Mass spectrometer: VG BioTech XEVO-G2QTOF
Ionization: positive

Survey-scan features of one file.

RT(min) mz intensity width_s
5.60 158.004 3.8e2 1
5.60 511.192 6.0e2 1
5.60 465.193 5.4e2 2
5.61 609.144 6.5e2 1
5.61 511.199 5.8e2 2
5.61 130.967 3.6e2 1
5.61 481.190 3.6e2 2
5.61 529.207 8.2e2 1
5.61 169.979 5.1e2 1
5.62 609.167 4.7e2 1
5.62 608.138 5.8e2 1
5.62 545.211 8.2e2 0
5.62 579.188 4.4e2 1
5.63 509.185 4.6e2 2
5.63 454.272 3.7e2 1
5.63 529.204 3.6e2 1
5.64 158.003 5.7e2 3
5.64 676.237 5.1e2 0
5.64 609.159 4.3e2 1
5.65 646.264 3.7e2 1
5.65 1290.161 5.5e2 3
5.65 273.077 4.4e2 2
5.66 675.226 5.3e2 1
5.66 169.976 4.0e2 3
5.66 110.020 4.0e2 3
5.66 112.017 5.5e2 3
5.66 646.272 3.8e2 1
5.68 539.179 3.7e2 1
5.68 625.164 3.7e2 1
5.68 139.111 3.8e2 5
5.69 539.194 9.6e2 1
5.69 557.204 5.5e2 4
5.69 511.207 7.1e2 1
5.69 158.006 5.2e2 1
5.69 625.155 3.4e2 1
5.69 588.264 4.0e2 1
5.69 544.209 6.8e2 1
5.69 343.282 4.1e2 1
5.69 545.224 4.0e2 1
5.69 540.192 3.7e2 2
5.70 459.160 6.0e2 2
5.70 492.175 5.9e2 2
5.70 544.217 9.7e2 4
5.70 463.176 5.7e2 3
5.70 333.084 3.7e2 1
5.70 539.190 8.6e2 3
5.70 618.302 4.2e2 3
5.71 544.226 6.6e2 1
5.71 557.189 4.2e2 1
5.71 525.270 5.7e2 2
5.71 512.181 4.1e2 2
5.71 493.184 8.8e2 3
5.71 565.146 8.6e2 4
5.72 646.278 5.3e2 1
5.72 595.181 3.5e2 3
5.72 531.213 4.1e2 2
5.74 169.976 3.9e2 4
5.75 158.003 6.4e2 1
5.75 130.008 3.7e2 5
5.75 503.201 8.0e2 1
5.76 547.198 3.6e2 1
5.76 527.183 8.4e2 1
5.76 503.219 8.1e2 2
5.76 418.368 3.5e2 2
5.76 483.237 4.8e2 4
5.76 529.188 4.2e2 1
5.77 112.018 5.7e2 8
5.77 503.209 9.4e2 1
5.77 690.200 5.1e2 1
5.77 483.228 4.9e2 1
5.77 547.203 4.4e2 2
5.78 527.198 4.9e2 1
5.78 509.173 5.7e2 1
5.79 128.951 4.2e2 1
5.79 579.196 3.5e2 1
5.79 110.020 4.6e2 1
5.80 599.199 7.0e2 2
5.80 649.404 3.6e2 1
5.81 674.233 5.6e2 3
5.81 169.977 3.8e2 4
5.81 130.965 4.0e2 1
5.82 599.208 5.0e2 2
5.82 186.957 3.8e2 0
5.82 158.002 4.8e2 2
5.82 649.395 3.7e2 1
5.82 158.005 3.9e2 1
5.83 611.182 7.8e2 0
5.84 529.215 9.4e2 1
5.84 648.288 5.5e2 1
5.85 497.234 4.0e2 1
5.85 513.202 3.7e2 1
5.86 1040.393 3.8e2 1
5.86 158.960 4.9e2 2
5.86 648.285 4.4e2 1
5.86 745.129 3.5e2 1
5.87 509.183 5.2e2 4
5.87 1218.301 4.0e2 1
5.87 591.155 5.0e2 1
5.87 1022.367 4.6e2 2
5.87 651.196 9.8e2 3
5.87 747.140 9.6e2 1
5.87 749.137 5.1e2 1
5.87 1040.397 5.1e2 3
5.88 1022.389 7.6e2 3
5.88 747.127 6.5e2 1
5.88 1217.353 5.4e2 1
5.88 459.161 6.1e2 1
5.88 497.243 5.6e2 1
5.88 531.209 4.3e2 3
5.88 652.192 4.6e2 4
5.88 485.217 9.4e2 1
5.88 1218.320 7.0e2 3
5.88 459.169 5.8e2 3
5.88 1140.397 7.2e2 1
5.88 749.120 5.2e2 0
5.88 509.176 3.6e2 1
5.89 1021.379 9.9e2 3
5.89 747.151 5.9e2 1
5.89 591.148 5.4e2 1
5.89 1039.398 8.7e2 2
5.89 1121.336 5.3e2 2
5.89 1021.399 8.5e2 2
5.89 612.186 6.6e2 2
5.89 493.194 4.6e2 1
5.90 1039.424 4.8e2 1
5.90 531.222 3.9e2 1
5.90 632.295 3.7e2 2
5.90 745.132 3.7e2 1
5.90 459.165 6.1e2 3
5.91 1040.419 5.1e2 1
5.91 513.207 5.5e2 2
5.91 651.185 5.2e2 1
5.92 690.220 4.6e2 1
5.92 747.134 7.4e2 3
5.92 163.038 3.7e2 2
5.93 530.205 7.7e2 1
5.93 1217.300 7.0e2 1
5.93 651.189 5.0e2 1
5.93 747.145 8.3e2 1
5.93 651.198 6.7e2 1
5.93 612.175 7.6e2 1
5.93 643.373 4.0e2 1
5.94 612.181 3.5e2 1
5.94 1139.395 4.2e2 1
5.94 530.211 4.4e2 1
5.95 1140.373 4.0e2 1
5.96 612.171 4.4e2 1
5.96 1137.385 5.2e2 1
5.96 163.038 3.6e2 3
5.97 153.128 4.3e2 3
5.97 643.375 3.7e2 0
5.97 600.297 5.9e2 3
5.98 158.005 3.8e2 1
5.98 186.958 3.6e2 1
5.98 511.193 9.6e2 2
5.99 662.261 5.2e2 3
6.00 564.198 7.4e2 3
6.02 565.165 3.7e2 1
6.02 545.228 4.0e2 2
6.02 158.961 1.0e3 23
6.02 169.978 4.5e2 1
6.02 572.251 3.7e2 1
6.03 545.217 4.9e2 3
6.03 491.180 7.7e2 1
6.04 565.139 3.9e2 2
6.04 169.977 5.0e2 1
6.05 491.172 9.6e2 0
6.05 211.133 6.5e2 1
6.05 609.173 6.4e2 1
6.05 565.147 5.4e2 1
6.06 211.131 6.8e2 2
6.06 544.225 6.9e2 1
6.06 211.134 5.8e2 1
6.07 509.170 6.9e2 1
6.07 563.188 4.4e2 1
6.09 158.003 5.4e2 2
6.09 624.197 4.6e2 1
6.09 609.178 4.3e2 1
6.11 483.247 6.1e2 1
6.11 622.209 3.5e2 1
6.12 483.238 6.5e2 3
6.14 609.166 5.8e2 1
6.14 400.362 6.0e2 1
6.15 184.985 4.7e2 3
6.17 110.020 5.0e2 2
6.17 169.978 3.5e2 2
6.17 226.183 5.1e2 1
6.19 226.180 8.5e2 3
6.19 184.984 3.6e2 4
6.19 130.009 3.6e2 2
6.20 511.194 4.6e2 1
6.22 158.002 6.7e2 3
6.22 169.975 3.9e2 4
6.22 130.007 4.2e2 3
6.22 226.184 3.7e2 1
6.23 169.978 4.0e2 1
6.26 158.005 5.4e2 2
6.26 111.522 3.5e2 2
6.27 675.247 4.0e2 1
6.28 153.128 5.2e2 1
6.29 163.037 4.1e2 2
6.30 708.355 3.9e2 1
6.30 708.366 6.3e2 2
6.30 707.346 8.7e2 1
6.30 169.977 3.9e2 1
6.31 169.124 3.6e2 1
6.31 544.210 3.8e2 1
6.31 708.380 4.5e2 2
6.32 153.125 3.7e2 2
6.33 169.976 3.6e2 1
6.34 572.252 3.5e2 0
6.34 565.153 4.7e2 3
6.35 295.228 4.3e2 1
6.35 510.176 4.1e2 1
6.35 169.979 3.9e2 1
6.36 544.216 9.7e2 1
6.37 184.985 3.9e2 4
6.37 293.209 5.9e2 1
6.37 110.018 4.2e2 1
6.38 155.108 4.9e2 1
6.38 293.212 6.9e2 2
6.38 509.192 3.5e2 1
6.38 155.104 4.6e2 1
6.39 110.021 4.1e2 1
6.40 466.223 3.7e2 1
6.40 500.263 3.7e2 3
6.40 163.039 4.2e2 1
6.40 529.214 3.6e2 1
6.41 511.200 8.4e2 2
6.41 130.009 4.4e2 2
6.41 153.127 4.7e2 2
6.42 529.220 3.5e2 1
6.42 521.196 4.4e2 3
6.43 674.234 4.5e2 1
6.43 515.223 3.8e2 3
6.43 594.257 4.6e2 1
6.45 674.217 7.1e2 1
6.45 130.009 3.6e2 1
6.45 169.978 3.6e2 3
6.46 674.225 5.8e2 1
6.46 153.128 5.3e2 1
6.46 530.204 3.5e2 1
6.47 425.311 4.4e2 2
6.47 529.182 5.6e2 1
6.47 529.194 7.8e2 1
6.47 553.242 4.4e2 1
6.47 692.375 4.8e2 2
6.48 425.303 9.9e2 1
6.48 443.308 4.0e2 1
6.48 529.188 7.5e2 1
6.48 691.374 6.8e2 2
6.48 407.295 5.9e2 2
6.48 408.302 3.8e2 1
6.48 90.507 3.7e2 1
6.48 110.019 4.9e2 1
6.49 691.355 4.1e2 1
6.49 709.367 6.0e2 1
6.51 158.961 9.8e2 17
6.52 153.130 3.8e2 1
6.52 130.010 3.7e2 1
6.52 184.986 3.6e2 1
6.53 565.215 4.2e2 0
6.53 153.126 3.9e2 2
6.55 169.976 4.5e2 4
6.56 158.003 6.5e2 8
6.56 128.950 3.5e2 0
6.56 110.019 6.1e2 1
6.58 184.985 4.6e2 1
6.58 139.988 3.5e2 3
6.60 449.200 8.2e2 1
6.60 304.572 3.7e2 2
6.61 475.180 3.6e2 1
6.61 529.236 3.8e2 2
6.61 1021.409 4.5e2 1
6.61 450.201 5.5e2 2
6.61 304.575 4.8e2 2
6.61 324.091 3.5e2 1
6.62 556.249 5.6e2 3
6.62 334.088 4.2e2 2
6.62 529.225 1.0e3 3
6.62 475.173 6.0e2 2
6.62 513.202 5.4e2 2
6.62 550.163 5.4e2 2
6.62 595.261 5.0e2 1
6.62 565.142 4.0e2 2
6.62 1038.392 3.9e2 1
6.62 1022.380 5.4e2 2
6.62 513.213 4.3e2 1
6.62 130.007 3.6e2 2
6.62 836.439 3.5e2 1
6.63 326.087 7.4e2 1
6.63 530.225 4.2e2 1
6.63 333.590 3.8e2 1
6.63 1021.381 8.5e2 3
6.63 325.589 6.6e2 2
6.63 551.159 4.1e2 3
6.64 1037.367 4.0e2 2
6.64 1038.422 3.6e2 1
6.64 550.153 6.4e2 1
6.64 510.183 4.7e2 3
6.64 556.258 5.1e2 4
6.64 326.589 3.7e2 1
6.64 565.150 4.5e2 3
6.65 333.085 9.0e2 4
6.65 529.189 1.0e3 1
6.65 316.109 3.9e2 1
6.65 326.082 4.3e2 1
6.65 550.160 3.6e2 1
6.66 184.985 5.4e2 4
6.66 110.020 4.6e2 1
6.68 495.188 3.9e2 1
6.69 139.989 4.1e2 1
6.71 493.193 7.6e2 1
6.72 130.006 3.5e2 1
6.78 527.189 8.5e2 2
6.78 90.506 3.5e2 4
6.79 158.003 5.6e2 7
6.81 184.985 5.7e2 7
6.82 527.193 4.5e2 1
6.83 169.977 4.2e2 1
6.84 90.507 4.2e2 1
6.84 565.213 3.7e2 2
6.84 519.206 4.8e2 1
6.85 295.229 5.0e2 1
6.86 565.205 3.8e2 1
6.87 158.003 6.0e2 9
6.87 111.522 4.1e2 0
6.88 163.040 4.0e2 3
6.90 110.020 4.3e2 1
6.90 139.990 3.7e2 4
6.92 181.122 5.7e2 2
6.94 139.986 3.6e2 1
6.94 110.019 4.9e2 2
6.95 675.271 4.2e2 1
6.96 184.987 4.6e2 1
6.97 158.155 4.6e2 3
6.98 110.021 3.8e2 1
7.01 279.093 8.5e2 1
7.02 279.095 9.4e2 3
7.04 324.216 7.7e2 3
7.04 279.097 4.1e2 1
7.06 184.984 3.7e2 1
7.07 158.961 8.4e2 10
7.08 110.020 4.0e2 1
7.09 158.003 4.7e2 5
7.10 111.522 3.6e2 3
7.13 184.986 4.2e2 3
7.14 169.978 3.8e2 2
7.16 139.988 4.8e2 10
7.18 184.984 4.3e2 1
7.18 110.020 3.7e2 2
7.20 184.986 4.8e2 3
7.24 253.217 4.0e2 1
7.25 467.244 3.5e2 3
7.27 111.521 3.7e2 2
7.27 184.984 4.4e2 3
7.27 90.506 3.9e2 5
7.34 499.230 3.6e2 1
7.37 139.988 4.5e2 1
7.37 184.986 5.4e2 2
7.39 111.521 3.7e2 6
7.40 158.002 4.2e2 2
7.41 90.507 4.3e2 2
7.43 184.985 6.1e2 5
7.44 178.059 3.8e2 3
7.45 163.038 3.9e2 1
7.49 110.020 3.9e2 1
7.49 130.007 3.6e2 1
7.49 139.988 4.4e2 4
7.49 90.507 3.5e2 1
7.52 139.989 3.5e2 1
7.52 149.026 4.1e2 1
7.52 184.985 4.5e2 1
7.52 139.987 4.0e2 2
7.54 184.987 4.2e2 1
7.55 184.984 4.3e2 2
7.55 184.985 6.7e2 4
7.56 90.506 4.2e2 1
7.56 158.004 4.4e2 3
7.56 188.957 3.5e2 1
7.60 139.989 4.4e2 3
7.63 139.988 6.3e2 2
7.65 184.985 6.6e2 1
7.66 158.003 4.3e2 3
7.67 90.507 3.6e2 2
7.69 158.002 3.8e2 2
7.69 324.088 3.5e2 1
7.70 1021.356 3.9e2 1
7.70 549.146 7.5e2 1
7.70 172.170 6.6e2 3
7.71 345.603 4.4e2 3
7.71 308.111 6.2e2 1
7.71 514.212 4.3e2 1
7.71 1021.404 1.0e3 1
7.71 305.574 3.7e2 1
7.72 1022.383 6.9e2 1
7.72 316.100 3.9e2 1
7.72 110.019 3.6e2 1
7.72 305.569 3.5e2 1
7.72 494.192 8.5e2 2
